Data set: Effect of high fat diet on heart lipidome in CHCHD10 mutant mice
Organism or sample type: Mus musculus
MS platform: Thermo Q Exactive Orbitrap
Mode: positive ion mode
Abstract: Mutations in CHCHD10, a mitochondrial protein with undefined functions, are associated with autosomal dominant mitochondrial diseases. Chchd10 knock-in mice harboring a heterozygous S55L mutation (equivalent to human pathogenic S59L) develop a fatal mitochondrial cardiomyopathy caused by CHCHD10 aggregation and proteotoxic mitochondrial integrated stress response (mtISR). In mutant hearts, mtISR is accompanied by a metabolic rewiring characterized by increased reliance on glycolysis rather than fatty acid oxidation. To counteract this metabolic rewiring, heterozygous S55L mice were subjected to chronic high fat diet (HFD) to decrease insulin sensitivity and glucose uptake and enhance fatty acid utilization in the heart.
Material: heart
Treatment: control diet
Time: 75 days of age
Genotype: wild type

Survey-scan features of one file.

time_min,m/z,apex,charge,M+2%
20.10,605.551,3.0e6,1,12
20.10,710.571,2.9e6,-,-
20.10,790.535,1.4e6,-,-
20.10,1185.731,1.2e6,-,-
20.10,1193.777,5.2e5,-,-
20.10,1134.787,4.9e5,-,-
20.10,338.341,4.6e5,-,-
20.10,847.693,4.2e5,-,-
20.10,732.583,3.7e5,-,-
20.10,564.535,3.4e5,-,-
20.12,828.648,5.3e6,1,18
20.12,1163.750,2.1e6,1,27
20.12,1180.776,1.9e6,1,32
20.12,784.525,1.4e6,1,15
20.14,932.703,1.7e6,1,28
20.14,853.680,7.4e5,1,-
20.14,853.499,3.5e5,-,-
20.16,337.273,4.0e6,1,-
20.16,954.684,1.1e6,1,-
20.16,791.539,6.7e5,-,-
20.16,551.551,3.5e5,-,-
20.18,707.501,1.6e6,1,19
20.18,767.579,1.2e6,1,15
20.18,1186.733,7.0e5,-,-
20.18,716.558,6.8e5,1,-
20.18,878.661,6.5e5,1,-
20.18,742.573,4.7e5,-,-
20.18,1131.757,3.3e5,-,-
20.18,827.661,3.1e5,-,-
20.20,824.612,2.8e6,1,-
20.20,799.605,8.8e5,-,-
20.20,614.554,8.1e5,1,-
20.20,783.632,5.7e5,-,-
20.20,1146.742,4.2e5,-,-
20.20,869.673,4.0e5,-,-
20.20,579.438,3.2e5,-,-
20.20,365.305,3.1e5,-,-
20.22,639.495,4.2e6,1,12
20.22,655.470,1.6e6,1,-
20.22,872.717,1.5e6,1,23
20.22,558.509,1.4e6,-,-
20.22,863.632,1.3e6,-,-
20.22,523.472,9.3e5,1,-
20.22,563.465,8.7e5,1,-
20.24,681.485,5.3e6,1,13
20.24,617.514,2.4e6,1,11
20.24,778.618,1.9e6,1,-
20.24,1108.772,5.1e5,1,-
20.24,958.718,4.0e5,-,-
20.24,648.556,3.7e5,-,-
20.26,813.682,4.9e6,1,15
20.26,805.677,4.1e6,1,13
20.26,589.480,3.8e6,1,-
20.26,625.519,1.2e6,1,-
20.26,567.497,9.2e5,1,-
20.26,361.273,8.8e5,1,-
20.26,700.567,8.6e5,1,-
20.26,738.624,7.6e5,1,-
20.26,853.646,5.9e5,-,-
20.26,563.551,3.8e5,-,-
20.26,848.767,3.3e5,-,-
20.28,643.529,6.0e6,1,13
20.28,822.636,3.2e6,1,-
20.28,756.633,2.5e6,1,-
20.28,285.242,1.5e6,1,19
20.28,605.454,1.4e6,1,11
20.28,1006.814,5.2e5,1,-
20.28,591.569,3.5e5,-,-
20.30,549.487,4.4e6,1,9
20.30,691.526,4.0e6,1,15
20.30,669.544,2.8e6,1,15
20.30,852.586,1.3e6,1,-
20.30,387.289,7.7e5,-,-
20.30,651.533,4.8e5,1,-
20.32,825.685,3.0e6,1,14
20.32,697.364,1.8e6,1,-
20.32,794.645,1.3e6,-,-
20.32,922.289,9.2e5,1,47
20.32,870.621,4.6e5,-,-
20.34,311.258,3.2e6,1,-
20.34,736.587,1.4e6,1,-
20.34,773.579,9.4e5,-,-
20.34,1188.781,7.1e5,-,-
20.34,757.593,4.2e5,-,-
20.38,850.667,5.9e6,1,17
20.38,854.662,7.4e5,1,-
20.38,526.293,4.4e5,-,-
20.40,916.678,3.6e6,1,19
20.40,848.554,1.1e6,1,-
20.40,876.683,1.1e6,1,-
20.40,905.709,6.1e5,1,-
20.40,893.679,4.6e5,-,-
20.40,664.572,4.0e5,-,-
20.40,385.273,3.4e5,-,-
20.42,802.572,4.7e6,1,-
20.42,842.544,1.7e6,1,-
20.42,627.534,1.2e6,1,-
20.42,804.668,9.7e5,-,-
20.42,755.577,9.2e5,-,-
20.42,742.575,5.0e5,-,-
20.42,570.528,4.2e5,-,-
20.44,821.650,5.1e6,1,13
20.44,282.279,3.3e5,-,-
20.44,682.597,3.1e5,-,-
20.44,799.546,3.1e5,-,-
20.45,610.589,2.0e6,1,22
20.45,770.603,1.1e6,1,-
20.47,631.470,6.5e6,1,13
20.47,1181.039,5.1e6,1,40
20.47,604.506,4.0e6,1,10
20.47,890.663,2.8e6,1,-
20.47,1132.093,1.8e6,1,30
20.47,698.570,3.9e5,-,-
20.47,818.546,3.5e5,-,-
20.49,1154.075,5.6e6,1,34
20.49,667.670,3.2e6,1,9
20.49,653.654,2.7e6,1,13
20.49,530.530,1.9e6,1,-
20.49,624.603,1.3e6,1,23
20.49,672.556,6.7e5,-,-
20.49,652.587,6.6e5,1,-
20.49,264.268,5.8e5,1,-
20.49,609.593,5.8e5,-,-
20.49,1197.769,3.8e5,-,-
20.49,776.594,3.1e5,-,-
20.51,593.514,2.6e6,1,-
20.51,550.628,1.3e6,1,-
20.51,639.636,7.2e5,1,-
20.51,491.428,3.5e5,-,-
20.53,822.600,1.8e6,1,-
20.53,263.237,6.6e5,-,-
20.53,684.579,4.7e5,-,-
20.55,664.588,5.0e6,1,14
20.55,972.734,1.3e6,1,-
20.55,692.617,8.5e5,1,-
20.55,994.716,8.1e5,-,-
20.55,652.670,6.5e5,-,-
20.55,700.473,5.4e5,-,-
20.55,703.481,4.9e5,-,-
20.55,1188.752,4.2e5,-,-
20.55,790.534,4.1e5,-,-
20.55,677.581,3.7e5,-,-
20.55,692.581,3.7e5,-,-
20.55,706.634,3.5e5,-,-
20.55,808.657,3.4e5,-,-
20.57,678.603,2.9e6,1,10
20.57,718.610,2.5e6,1,17
20.57,826.665,2.3e6,1,-
20.57,1180.090,1.9e6,1,28
20.57,726.489,1.1e6,1,-
20.57,709.496,9.6e5,1,-
20.57,962.784,6.4e5,1,-
20.57,721.653,3.8e5,-,-
20.57,699.470,3.7e5,-,-
20.57,1158.104,3.3e5,-,-
20.57,646.524,3.2e5,-,-
20.59,807.608,5.2e6,-,-
20.59,618.581,9.4e5,1,-
20.59,600.570,6.8e5,1,-
20.59,1159.112,4.5e5,-,-
20.59,695.560,4.1e5,-,-
20.59,809.615,3.6e5,-,-
20.59,720.649,3.6e5,-,-
20.59,876.800,3.2e5,-,-
20.61,712.586,5.4e6,1,28
20.61,371.315,4.0e6,-,-
20.61,624.236,3.4e6,1,38
20.61,636.599,2.2e6,-,-
20.61,679.670,1.6e6,1,-
20.61,693.685,1.5e6,1,16
20.61,744.624,9.6e5,-,-
20.61,650.618,9.0e5,-,-
20.61,556.544,7.9e5,1,-
20.61,820.581,7.1e5,-,-
20.61,770.640,4.7e5,-,-
20.61,563.551,3.7e5,-,-
20.61,832.581,3.7e5,-,-
20.63,798.600,2.9e6,1,-
20.63,630.522,1.9e6,1,29
20.63,717.542,1.6e6,1,37
20.63,1184.124,6.3e5,1,-
20.63,682.488,5.8e5,-,-
20.63,733.517,5.0e5,-,-
20.63,742.618,4.9e5,-,-
20.65,968.699,3.0e6,1,20
20.65,665.511,2.6e6,1,-
20.65,829.589,9.4e5,-,-
20.67,691.526,6.1e6,1,14
20.67,946.717,4.6e6,1,20
20.67,892.678,3.4e6,1,16
20.67,707.500,2.3e6,1,-
20.67,669.544,1.2e6,1,-
20.67,864.646,1.0e6,-,-
20.67,920.640,8.8e5,1,-
20.67,726.540,8.6e5,1,-
20.67,928.705,5.4e5,1,-
20.67,626.587,4.3e5,1,-
20.67,874.698,4.3e5,-,-
20.69,800.652,3.3e6,1,14
20.69,854.604,1.3e6,1,-
